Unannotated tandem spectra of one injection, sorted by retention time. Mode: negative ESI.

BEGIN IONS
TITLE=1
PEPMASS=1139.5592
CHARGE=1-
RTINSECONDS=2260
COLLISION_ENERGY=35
1122.556 7
1121.474 100
1104.479 8
1103.508 9
1077.603 9
1059.514 3
993.490 5
913.546 4
END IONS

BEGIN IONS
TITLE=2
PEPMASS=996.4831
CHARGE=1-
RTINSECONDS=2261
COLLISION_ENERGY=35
981.501 5
980.470 56
979.500 100
883.509 10
882.609 20
881.772 4
865.576 3
864.510 3
740.462 3
630.539 4
629.413 14
628.393 8
626.467 2
625.356 3
514.415 3
513.436 3
END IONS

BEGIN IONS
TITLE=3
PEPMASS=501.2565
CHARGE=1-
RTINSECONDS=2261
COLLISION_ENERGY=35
483.278 37
465.187 3
354.280 3
259.181 2
241.242 100
239.165 5
197.089 9
END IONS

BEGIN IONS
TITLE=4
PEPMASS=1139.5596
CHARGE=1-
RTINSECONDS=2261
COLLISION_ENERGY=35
1122.517 4
1121.512 100
1104.509 9
1103.517 8
1077.501 8
1059.499 2
993.568 5
949.503 2
913.530 4
END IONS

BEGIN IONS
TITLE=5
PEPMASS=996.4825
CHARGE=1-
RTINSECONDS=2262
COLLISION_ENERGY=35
981.543 6
980.505 53
979.505 100
883.571 11
882.531 22
881.509 3
865.532 3
864.632 3
821.465 2
740.529 2
630.491 4
629.442 16
628.397 8
625.412 3
514.374 3
513.339 3
END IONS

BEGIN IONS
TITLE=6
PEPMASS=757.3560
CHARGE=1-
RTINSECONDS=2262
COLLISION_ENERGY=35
741.403 5
740.395 76
739.462 100
722.359 5
721.387 5
643.427 17
642.468 21
629.484 12
628.450 21
626.432 3
625.417 8
624.464 5
610.375 3
581.453 3
531.420 3
514.444 3
513.387 4
END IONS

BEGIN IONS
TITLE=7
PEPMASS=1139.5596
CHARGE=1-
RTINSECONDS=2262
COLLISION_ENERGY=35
1123.502 3
1122.484 49
1121.518 100
1105.512 3
1104.501 11
1103.567 8
1078.535 3
1077.526 8
994.614 3
993.544 5
913.501 5
END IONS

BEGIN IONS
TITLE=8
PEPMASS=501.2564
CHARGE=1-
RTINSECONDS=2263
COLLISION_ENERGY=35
483.368 36
465.246 4
354.149 3
259.210 2
241.094 100
239.181 3
197.089 8
END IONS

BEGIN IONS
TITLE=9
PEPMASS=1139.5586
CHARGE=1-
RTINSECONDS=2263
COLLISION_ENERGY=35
1122.584 7
1121.523 100
1104.546 9
1103.527 8
1077.582 8
1059.410 3
993.587 5
913.497 5
END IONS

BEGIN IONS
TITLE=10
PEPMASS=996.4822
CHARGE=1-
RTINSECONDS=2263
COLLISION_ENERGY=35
981.473 6
980.475 55
979.498 100
883.620 10
882.539 22
881.571 4
865.455 4
864.365 2
740.411 3
630.414 4
629.458 15
628.395 8
611.305 3
514.400 3
513.466 2
END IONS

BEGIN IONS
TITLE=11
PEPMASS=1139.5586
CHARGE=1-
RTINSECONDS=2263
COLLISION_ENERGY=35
1122.489 44
1121.553 100
1105.505 3
1104.412 11
1103.482 6
1095.524 2
1078.528 3
1077.540 7
994.429 2
993.529 5
913.499 4
END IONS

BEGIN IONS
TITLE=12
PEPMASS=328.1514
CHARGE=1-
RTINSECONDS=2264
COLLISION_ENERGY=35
310.244 4
298.249 100
197.021 2
167.099 4
END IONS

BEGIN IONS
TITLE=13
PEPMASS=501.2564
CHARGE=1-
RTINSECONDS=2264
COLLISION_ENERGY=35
483.322 39
465.248 3
259.201 3
241.122 100
239.130 3
197.099 9
END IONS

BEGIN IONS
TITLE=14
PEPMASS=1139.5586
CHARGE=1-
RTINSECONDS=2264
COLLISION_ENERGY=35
1123.665 2
1122.490 34
1121.543 100
1105.558 3
1104.504 11
1103.524 6
1078.644 2
1077.549 7
993.528 5
913.540 4
END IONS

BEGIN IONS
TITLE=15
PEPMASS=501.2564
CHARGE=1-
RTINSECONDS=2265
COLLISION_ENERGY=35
484.390 12
483.289 35
259.150 2
242.127 15
241.122 100
239.211 3
197.134 7
END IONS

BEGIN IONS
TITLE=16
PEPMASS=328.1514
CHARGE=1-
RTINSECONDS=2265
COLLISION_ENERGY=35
310.186 4
298.194 100
167.028 4
END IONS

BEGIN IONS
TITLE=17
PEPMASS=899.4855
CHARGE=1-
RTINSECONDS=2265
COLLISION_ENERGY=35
882.552 70
881.544 87
880.741 8
864.531 11
863.593 8
857.543 98
839.596 13
837.497 3
835.615 14
834.486 31
821.531 4
770.604 2
768.456 13
752.630 2
751.661 2
750.428 2
641.348 3
639.445 32
630.495 6
622.236 3
621.265 4
612.366 100
594.444 6
530.432 5
528.648 2
510.319 49
501.529 2
493.317 2
468.382 3
467.366 2
466.446 18
422.463 2
415.298 2
370.309 14
352.186 10
285.144 8
END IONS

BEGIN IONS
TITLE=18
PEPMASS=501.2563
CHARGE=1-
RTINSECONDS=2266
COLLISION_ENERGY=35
484.297 10
483.274 38
465.247 3
354.245 2
259.194 2
242.205 15
241.126 100
239.184 3
197.130 7
END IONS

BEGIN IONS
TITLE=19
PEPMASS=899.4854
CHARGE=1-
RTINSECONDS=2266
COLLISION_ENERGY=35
882.525 63
881.458 84
864.533 6
863.617 7
858.426 2
857.523 75
855.430 2
839.591 14
835.534 10
834.568 22
770.537 4
768.503 13
752.575 2
751.575 2
750.499 2
639.478 24
630.396 5
621.402 3
612.385 100
597.377 2
594.280 7
530.435 4
510.401 42
501.422 5
493.383 3
466.470 14
422.515 2
415.483 3
370.157 13
352.136 7
285.245 4
END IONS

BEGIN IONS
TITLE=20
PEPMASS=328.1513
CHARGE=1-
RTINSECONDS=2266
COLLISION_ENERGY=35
310.214 4
298.182 100
167.071 4
END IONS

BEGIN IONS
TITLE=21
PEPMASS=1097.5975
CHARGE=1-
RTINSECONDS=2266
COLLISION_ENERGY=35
1080.622 15
1079.586 100
1062.643 7
1061.694 3
1055.589 12
1037.651 6
1037.001 3
941.587 21
923.519 14
642.514 5
624.421 18
582.401 3
496.300 3
454.299 3
END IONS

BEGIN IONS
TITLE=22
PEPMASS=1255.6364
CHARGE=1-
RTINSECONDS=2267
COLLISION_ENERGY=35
1238.534 32
1237.498 28
1220.538 2
1193.607 2
1124.461 4
1107.456 3
1064.658 3
1013.610 2
998.542 15
995.521 100
978.550 4
977.392 3
951.553 15
885.563 6
884.498 4
868.568 3
867.496 27
866.795 4
851.574 4
772.634 3
771.476 3
770.488 30
752.588 3
738.403 2
657.533 3
513.475 5
END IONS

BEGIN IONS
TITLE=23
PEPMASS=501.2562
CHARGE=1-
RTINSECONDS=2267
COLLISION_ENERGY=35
484.353 14
483.291 38
465.311 3
354.206 2
259.238 2
242.143 18
241.130 100
239.156 3
197.119 7
END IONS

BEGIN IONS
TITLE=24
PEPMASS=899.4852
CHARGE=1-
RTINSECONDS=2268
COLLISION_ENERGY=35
882.565 57
881.516 99
864.471 4
863.470 8
857.531 94
850.584 2
839.447 16
837.422 4
835.526 9
834.473 24
770.524 3
768.472 15
752.643 3
750.406 2
639.327 23
630.391 8
621.297 3
612.443 100
597.455 4
594.280 10
530.348 4
528.418 2
510.365 57
501.521 5
493.322 3
468.378 2
466.351 20
380.169 3
370.297 9
352.259 6
285.278 6
END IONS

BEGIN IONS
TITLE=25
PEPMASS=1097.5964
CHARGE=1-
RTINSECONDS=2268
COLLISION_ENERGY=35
1080.559 13
1079.636 100
1062.716 7
1061.916 4
1055.623 8
1037.641 7
941.537 21
923.503 14
642.463 5
624.487 19
582.394 4
END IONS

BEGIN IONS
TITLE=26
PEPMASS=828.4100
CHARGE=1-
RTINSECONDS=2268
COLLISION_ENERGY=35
811.473 19
810.477 100
793.494 10
792.791 4
699.547 3
697.434 15
679.392 9
600.357 4
582.409 3
454.340 10
355.286 2
339.299 4
END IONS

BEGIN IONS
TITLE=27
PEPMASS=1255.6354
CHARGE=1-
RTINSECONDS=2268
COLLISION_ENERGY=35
1238.646 30
1237.525 23
1220.659 3
1124.548 3
1108.541 2
1013.492 3
998.531 14
995.543 100
978.557 4
977.492 2
951.663 13
885.506 3
884.500 3
868.511 4
867.475 25
770.519 26
752.586 3
738.348 3
513.389 5
END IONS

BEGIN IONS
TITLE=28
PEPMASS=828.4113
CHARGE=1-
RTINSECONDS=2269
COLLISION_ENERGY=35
811.400 19
810.431 100
793.446 9
792.718 3
699.413 3
697.362 18
679.426 9
600.354 4
582.371 3
454.278 8
355.307 3
339.279 4
END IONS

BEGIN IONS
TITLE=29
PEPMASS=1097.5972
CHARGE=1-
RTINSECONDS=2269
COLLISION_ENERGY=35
1080.561 11
1079.593 100
1062.622 8
1061.590 3
1055.678 8
1037.532 9
941.626 21
923.463 11
722.418 2
642.442 4
624.412 19
582.471 3
496.446 2
END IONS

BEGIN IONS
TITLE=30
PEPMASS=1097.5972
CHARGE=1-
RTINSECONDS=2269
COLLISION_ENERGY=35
1081.680 5
1080.617 48
1079.615 100
1063.595 3
1062.626 9
1061.586 2
1056.626 3
1055.615 9
1038.670 3
1037.641 5
942.604 6
941.538 21
924.566 5
923.571 12
642.561 4
625.568 3
624.429 20
582.513 2
496.374 2
END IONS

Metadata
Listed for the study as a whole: food metagenome, blank sample
MS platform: LTQ-FT (Thermo Fisher Scientific)
Run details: organism: food metagenome; food: Cheeses (processed)
Data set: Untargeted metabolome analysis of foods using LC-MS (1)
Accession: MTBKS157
